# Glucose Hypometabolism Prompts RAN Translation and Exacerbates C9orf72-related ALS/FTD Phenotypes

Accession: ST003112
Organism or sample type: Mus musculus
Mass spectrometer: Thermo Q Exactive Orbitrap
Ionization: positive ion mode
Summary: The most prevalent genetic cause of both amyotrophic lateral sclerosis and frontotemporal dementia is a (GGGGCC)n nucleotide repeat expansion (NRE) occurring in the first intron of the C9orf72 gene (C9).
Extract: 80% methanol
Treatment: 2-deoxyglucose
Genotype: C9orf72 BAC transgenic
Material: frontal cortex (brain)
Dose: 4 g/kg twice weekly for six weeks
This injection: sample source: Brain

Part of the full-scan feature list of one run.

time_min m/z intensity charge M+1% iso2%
7.81 227.076 6.8e5 - - -
7.83 130.086 2.1e6 1 7 -
7.83 73.039 7.4e5 - - -
7.83 176.128 5.9e5 1 12 4
7.85 114.091 1.2e6 - - -
7.85 171.149 1.0e6 1 11 -
7.85 245.058 9.7e5 - - -
7.85 104.070 9.6e5 1 7 -
7.85 227.074 8.2e5 1 6 -
7.85 229.090 6.0e5 1 7 -
7.89 81.045 1.2e6 - - -
7.93 114.091 1.3e6 - - -
7.96 83.060 3.9e6 - - -
7.96 182.117 2.0e6 1 12 -
7.96 194.117 1.5e6 - - -
7.96 257.096 6.4e5 1 8 -
7.98 123.055 9.6e5 - - -
8.00 155.054 6.3e6 - - -
8.00 144.982 6.0e5 - - -
8.04 104.107 5.1e6 - - -
8.04 83.060 3.8e6 - - -
8.04 212.094 2.5e6 - - -
8.04 187.107 1.1e6 1 10 -
8.06 166.086 1.7e6 1 10 -
8.06 130.159 1.6e6 - - -
8.06 136.061 6.0e5 - - -
8.08 118.086 1.6e7 1 6 -
8.08 123.055 9.9e5 - - -
8.08 159.112 7.4e5 1 8 -
8.08 72.081 6.3e5 1 5 -
8.10 241.154 3.3e6 1 14 1
8.10 249.071 6.5e5 1 10 -
8.12 198.088 3.8e6 1 7 1
8.12 160.096 1.2e6 1 8 -
8.12 114.066 9.8e5 - - -
8.12 157.097 9.1e5 1 11 -
8.12 70.065 5.7e5 - - -
8.12 88.076 5.6e5 1 4 -
8.14 116.070 7.2e7 1 0 -
8.14 117.074 4.1e6 1 2 2
8.16 299.118 3.7e7 1 7 1
8.16 277.136 2.4e7 1 7 1
8.16 315.091 3.8e6 1 7 8
8.16 284.098 2.0e6 1 10 -
8.16 217.104 1.4e6 1 7 -
8.16 300.114 6.5e5 - - -
8.18 575.247 6.2e5 1 17 -
8.18 278.133 5.6e5 - - -
8.20 168.101 4.9e6 1 9 -
8.20 152.056 1.1e6 1 6 -
8.24 104.107 1.4e8 1 6 -
8.24 231.170 1.6e6 1 12 -
8.24 130.159 1.3e6 - - -
8.26 114.091 1.2e6 - - -
8.26 148.114 9.1e5 - - -
8.26 170.092 8.6e5 - - -
8.28 181.028 3.1e6 - - -
8.28 104.103 8.6e5 - - -
8.28 219.097 6.0e5 1 13 -
8.30 229.154 1.1e6 1 11 -
8.32 105.110 7.4e6 - - -
8.32 222.054 1.8e6 - - -
8.34 130.159 1.3e6 - - -
8.37 143.081 6.2e5 - - -
8.39 160.133 1.5e6 - - -
8.41 81.045 1.0e6 - - -
8.41 146.117 7.1e5 - - -
8.43 162.112 5.6e7 - - -
8.43 130.159 1.4e6 - - -
8.45 371.150 4.7e6 1 9 1
8.45 247.078 2.1e6 1 9 -
8.45 170.092 1.3e6 - - -
8.47 349.168 2.4e6 1 9 -
8.47 104.070 9.6e5 - - -
8.49 146.117 2.5e7 1 9 -
8.51 162.112 2.6e8 1 8 1
8.51 160.133 4.0e7 1 0 -
8.51 161.136 3.2e6 1 5 -
8.51 163.109 9.9e5 - - -
8.55 104.107 2.7e8 1 6 -
8.55 168.101 1.0e7 1 9 -
8.55 81.045 1.1e6 - - -
8.59 270.201 1.9e6 - - -
8.59 105.104 1.2e6 1 6 -
8.61 104.107 2.9e8 1 6 -
8.71 86.096 3.0e6 - - -
8.71 132.102 1.5e6 1 6 -
8.71 189.086 5.8e5 1 10 -
8.73 182.081 6.4e6 1 11 -
8.73 155.054 2.0e6 1 3 -
8.73 123.055 9.3e5 - - -
8.73 165.050 7.6e5 - - -
8.73 136.075 7.2e5 1 10 -
8.73 265.111 6.1e5 1 15 4
8.73 165.054 5.7e5 1 10 -
8.77 86.096 5.4e6 1 5 -
8.77 81.045 1.1e6 1 6 -
8.82 122.081 5.9e6 1 5 -
8.82 161.092 2.4e6 1 6 -
8.84 241.049 7.5e5 1 9 -
8.92 144.982 8.0e5 - - -
8.94 185.064 6.2e6 1 4 1
8.96 139.050 7.1e6 1 7 -
8.96 118.086 5.2e6 1 6 -
8.96 187.036 6.5e5 1 6 -
8.99 170.092 4.3e6 1 10 1
8.99 175.107 2.3e6 - - -
9.05 176.139 3.0e6 1 7 1
9.05 106.086 2.4e6 - - -
9.05 244.129 5.6e5 1 10 5
9.07 157.060 1.6e6 1 6 -
9.07 105.042 9.4e5 - - -
9.09 171.112 8.4e5 - - -
9.09 176.128 6.0e5 1 7 -
9.11 106.086 5.9e6 - - -
9.13 83.060 2.9e6 - - -
9.18 126.102 1.6e6 1 6 -
9.18 385.128 7.1e5 1 15 4
9.20 176.091 1.8e6 1 8 -
9.22 106.086 1.0e7 1 5 1
9.22 123.055 9.5e5 - - -
9.24 204.109 2.1e6 1 6 -
9.26 252.143 5.8e5 1 12 -
9.28 257.096 1.4e6 - - -
9.28 104.070 1.4e6 1 5 -
9.39 166.053 8.3e5 1 5 4
9.49 280.091 3.1e6 1 10 -
9.51 81.045 1.2e6 - - -
9.51 537.193 7.1e5 1 16 -
9.53 133.073 6.4e6 - - -
9.53 132.071 3.9e6 - - -
9.53 90.055 3.2e6 - - -
9.53 83.060 2.7e6 - - -
9.53 114.066 2.2e6 - - -
9.53 515.212 1.5e6 1 17 -
9.53 132.065 6.7e5 - - -
9.55 258.109 1.0e8 1 8 1
9.55 132.069 1.5e6 - - -
9.55 542.230 5.5e5 1 23 -
9.57 389.178 1.2e7 1 14 3
9.57 83.060 3.3e6 - - -
9.57 651.316 8.5e5 1 32 -
9.59 520.248 1.2e6 1 16 -
9.65 163.132 3.6e6 - - -
9.65 136.048 8.6e5 - - -
9.67 132.076 9.7e8 1 0 -
9.67 263.145 1.3e8 1 8 1
9.67 133.080 4.1e7 1 2 1
9.67 133.073 1.1e7 1 5 -
9.67 525.284 7.6e6 1 19 3
9.67 154.058 3.7e6 1 5 -
9.67 264.142 2.3e6 - - -
9.67 656.353 9.2e5 1 30 -
9.67 394.215 7.4e5 1 21 -
9.69 114.066 1.0e7 - - -
9.69 416.196 1.0e6 1 15 -
9.69 787.421 6.8e5 1 29 -
9.71 132.081 4.6e6 - - -
9.71 132.083 3.1e6 - - -
9.71 285.127 1.5e6 1 13 -
9.73 132.086 1.1e6 - - -
9.75 132.072 6.6e6 - - -
9.77 90.055 9.7e6 1 3 -
9.79 129.066 7.4e6 1 5 -
9.79 115.069 7.0e5 - - -
9.81 230.095 1.4e6 1 10 7
9.81 190.129 7.1e5 - - -
9.83 276.143 5.5e6 1 13 1
9.83 132.072 5.0e6 - - -
9.83 217.129 1.1e6 - - -
9.85 83.060 2.9e6 - - -
9.85 131.082 6.9e5 - - -
9.87 90.055 1.4e7 1 4 -
9.87 343.164 6.8e5 1 15 -
9.87 361.164 6.3e5 1 18 -
9.89 120.065 9.1e6 1 5 -
9.89 123.055 1.0e6 - - -
9.93 262.128 8.8e5 - - -
9.97 146.092 7.3e6 1 6 -
9.99 189.123 6.4e5 - - -
10.01 123.055 1.1e6 - - -
10.03 132.072 2.2e6 - - -
10.03 144.982 7.2e5 - - -
10.07 247.057 1.6e6 1 6 -
10.09 156.076 1.2e7 1 6 -
10.09 87.044 8.7e5 - - -
10.09 86.060 7.8e5 - - -
10.11 248.112 2.3e6 1 11 -
10.11 118.086 1.2e6 - - -
10.13 169.058 1.5e6 - - -
10.13 248.171 6.1e5 1 12 -
10.15 104.070 9.6e7 - - -
10.15 176.102 7.8e6 1 6 -
10.15 114.091 1.4e6 - - -
10.17 162.112 9.1e5 - - -
10.17 132.072 8.7e5 - - -
10.19 171.076 7.4e6 - - -
10.19 133.074 8.3e5 - - -
10.21 131.053 5.0e6 - - -
10.21 90.055 2.9e6 - - -
10.23 147.071 2.2e6 - - -
10.23 147.069 2.1e6 - - -
10.23 147.067 8.8e5 - - -
10.25 171.076 1.0e7 1 8 -
10.25 101.071 1.6e6 - - -
10.25 293.145 9.4e5 1 17 -
10.25 104.066 5.7e5 - - -
10.27 147.076 3.4e8 1 5 1
10.27 130.050 9.1e7 - - -
10.27 148.079 1.9e7 1 2 1
10.27 522.119 3.7e6 1 16 14
10.27 148.073 2.7e6 1 5 -
10.27 84.044 1.7e6 - - -
10.27 272.090 1.7e6 - - -
10.27 126.017 1.5e6 - - -
10.27 104.067 1.4e6 - - -
10.27 543.174 5.9e5 1 21 -
10.27 500.168 5.6e5 - - -
10.29 87.044 1.7e7 1 5 -
10.29 126.025 1.3e6 - - -
10.29 105.067 1.0e6 - - -
10.29 772.148 8.0e5 1 22 19
10.29 132.054 5.5e5 - - -
10.31 104.070 2.4e8 1 5 1
10.31 86.060 1.5e7 1 5 -
10.31 114.066 7.7e6 - - -
10.31 128.070 4.3e6 - - -
10.31 647.133 1.3e6 1 18 20
10.31 604.128 1.2e6 1 19 17
10.31 108.011 8.6e5 - - -
10.31 397.105 6.7e5 1 11 -
10.31 130.045 6.1e5 - - -
10.33 126.022 2.8e8 1 0 5
10.33 167.048 2.8e7 1 4 5
10.33 251.036 2.5e7 1 4 9
10.33 143.048 1.4e7 1 2 4
10.33 127.025 6.1e6 - - -
10.33 376.050 4.2e6 1 8 14
10.33 229.085 3.0e6 1 8 5
10.33 83.060 2.5e6 - - -
10.33 501.065 2.3e6 1 13 18
10.33 127.021 2.1e6 - - -
10.33 479.113 2.0e6 1 15 16
10.33 127.019 1.1e6 - - -
10.33 518.091 9.7e5 - - -
10.33 393.077 7.0e5 - - -
10.35 131.053 4.5e6 - - -
10.37 148.003 1.2e6 - - -
10.37 626.079 1.2e6 1 14 23
10.39 86.060 1.3e7 - - -
10.41 131.053 2.5e6 - - -
10.43 104.070 1.7e8 - - -
10.45 118.061 1.1e6 - - -
10.45 274.091 9.0e5 1 10 -
10.47 310.112 2.7e6 1 13 -
10.47 123.055 1.1e6 - - -
10.47 170.057 6.8e5 - - -
10.47 104.067 6.4e5 - - -
10.47 292.102 6.0e5 1 16 -
10.51 83.060 2.6e6 - - -
10.53 156.076 5.9e6 - - -
10.53 133.060 4.4e6 - - -
10.53 574.093 1.4e6 1 20 4
10.53 144.982 8.8e5 - - -
10.53 132.101 7.8e5 1 8 -
10.57 118.061 5.4e6 1 3 1
10.57 86.060 4.9e6 - - -
10.57 148.080 3.3e6 - - -
10.59 123.055 1.6e6 - - -
10.59 76.039 1.2e6 - - -
10.61 664.115 5.3e6 1 24 6
10.61 246.155 1.5e6 1 10 8
10.61 128.070 1.5e6 - - -
10.61 210.087 6.0e5 1 10 -
10.63 227.113 2.1e7 1 10 1
10.65 266.123 1.4e6 1 13 -
10.65 132.101 8.6e5 - - -
10.65 106.050 7.2e5 - - -
10.67 233.112 1.4e6 1 11 -
10.69 216.063 1.8e7 1 5 1
10.69 198.052 6.3e5 - - -
10.71 123.055 1.7e6 1 7 -
10.73 238.044 9.3e5 1 8 -
10.73 218.149 5.6e5 1 9 -
10.77 106.050 1.2e7 1 5 1
10.77 81.045 9.5e5 - - -
10.79 261.144 8.7e6 1 11 1
10.79 399.143 5.8e6 1 16 4
10.79 136.061 8.4e5 - - -
10.81 241.129 7.4e7 1 11 1
10.81 156.076 3.4e7 1 6 -
10.81 212.094 1.7e7 1 7 4
10.81 83.060 3.5e6 - - -
10.81 223.118 2.3e6 1 10 -
10.81 118.086 1.4e6 - - -
10.81 110.071 1.4e6 - - -
10.81 309.128 9.5e5 1 13 -
10.81 242.126 9.3e5 - - -
10.81 106.086 7.8e5 - - -
10.81 224.102 7.8e5 1 10 -
10.81 452.216 6.3e5 1 21 -
10.81 349.116 5.8e5 1 12 -
10.83 130.159 1.6e6 - - -
10.85 176.102 8.1e6 1 7 -
10.85 159.076 2.0e6 1 7 -
10.87 426.046 2.6e6 1 13 3
10.87 637.133 5.7e5 1 35 14
10.89 186.077 9.9e5 1 8 -
10.91 559.157 3.3e6 1 20 4
10.93 136.061 1.9e6 - - -
10.95 185.070 7.6e5 - - -
10.95 591.102 7.0e5 1 17 5
10.97 184.073 2.1e8 1 5 1
10.97 348.069 7.4e7 1 10 2
10.97 262.050 1.1e7 1 3 3
10.97 531.135 7.2e6 1 19 4
10.99 367.138 2.4e6 1 11 1
10.99 695.131 1.9e6 1 24 6
10.99 370.051 9.8e5 1 11 -
11.01 184.066 1.4e6 - - -
11.01 184.064 1.3e6 - - -
11.01 251.069 6.4e5 1 11 -
11.03 288.074 5.7e5 - - -
11.07 232.128 1.1e7 1 9 1
11.09 104.070 4.0e6 - - -
11.09 132.102 9.4e5 - - -
11.09 655.152 7.1e5 1 27 8
11.11 491.156 1.2e6 1 14 -
11.13 123.055 1.2e6 - - -
11.15 308.090 1.6e8 1 11 4
11.17 615.173 2.3e6 1 28 11
11.17 179.048 1.2e6 1 7 5
11.17 519.177 8.2e5 1 23 9
11.17 137.071 7.4e5 - - -
11.17 233.058 5.6e5 - - -
11.21 130.159 1.6e6 - - -
11.21 102.055 9.2e5 - - -
11.23 163.132 4.3e6 - - -
11.25 330.072 4.5e6 1 10 2
11.25 171.076 3.8e6 - - -
11.27 123.055 1.1e6 - - -
11.27 81.045 8.9e5 - - -
11.27 346.046 7.0e5 1 15 5
11.29 245.112 8.8e5 1 14 -
11.29 148.049 8.7e5 - - -
11.31 84.044 5.2e6 1 6 -
11.31 148.053 4.9e6 - - -
11.33 130.050 7.1e7 1 5 1
11.33 114.066 2.5e6 - - -
11.35 148.060 7.1e8 1 6 1
11.35 171.076 9.1e6 1 8 -
11.35 102.055 8.9e6 1 5 -
11.35 149.057 2.7e6 1 7 -
11.35 189.086 9.2e5 1 14 -
11.37 84.044 5.3e6 1 6 -
11.37 130.159 1.5e6 - - -
11.37 131.034 7.0e5 - - -
11.44 137.071 1.1e6 - - -
11.46 489.113 2.9e6 1 16 3
11.48 162.076 1.7e7 1 7 -
11.48 144.065 1.7e6 1 7 -
11.48 144.982 1.1e6 - - -
11.48 158.154 9.9e5 - - -
11.48 88.039 8.5e5 - - -
11.50 104.070 2.6e6 - - -
11.50 136.061 9.7e5 - - -
11.50 232.140 8.5e5 - - -
11.52 144.102 1.0e6 - - -
11.56 116.034 3.3e6 1 2 -
11.56 406.144 5.9e5 1 18 -
11.58 134.044 5.4e7 1 0 1
11.58 212.094 1.4e7 1 7 5
11.58 135.048 3.0e6 1 2 -
11.58 88.039 2.9e6 1 3 -
11.58 175.071 1.5e6 1 6 -
11.58 157.060 1.1e6 1 7 -
11.58 259.092 8.9e5 1 14 -
11.60 233.149 3.8e7 1 10 1
11.60 144.102 2.8e6 1 7 -
11.60 289.150 5.5e5 1 11 -
11.60 74.024 5.5e5 - - -
11.62 276.118 1.4e7 1 10 1
11.62 84.044 1.0e6 - - -
11.64 231.097 1.9e6 1 11 -
11.66 83.060 3.0e6 - - -
11.66 408.089 7.2e5 1 12 -
11.68 275.052 2.6e6 1 8 2
11.68 81.045 8.4e5 1 6 -
11.68 219.133 6.4e5 1 9 -
11.70 205.081 1.1e6 1 11 -
11.72 260.196 7.8e6 1 13 1
11.72 310.112 1.8e6 1 12 3
11.74 190.071 2.7e6 1 7 -
11.74 256.092 1.9e6 1 13 -
11.76 212.052 1.3e6 1 8 -
11.76 234.076 6.5e5 1 8 6
11.78 283.045 2.6e6 1 4 1
11.78 424.063 5.6e5 - - -
11.80 142.026 2.8e7 1 0 1
11.80 380.122 2.1e6 1 13 4
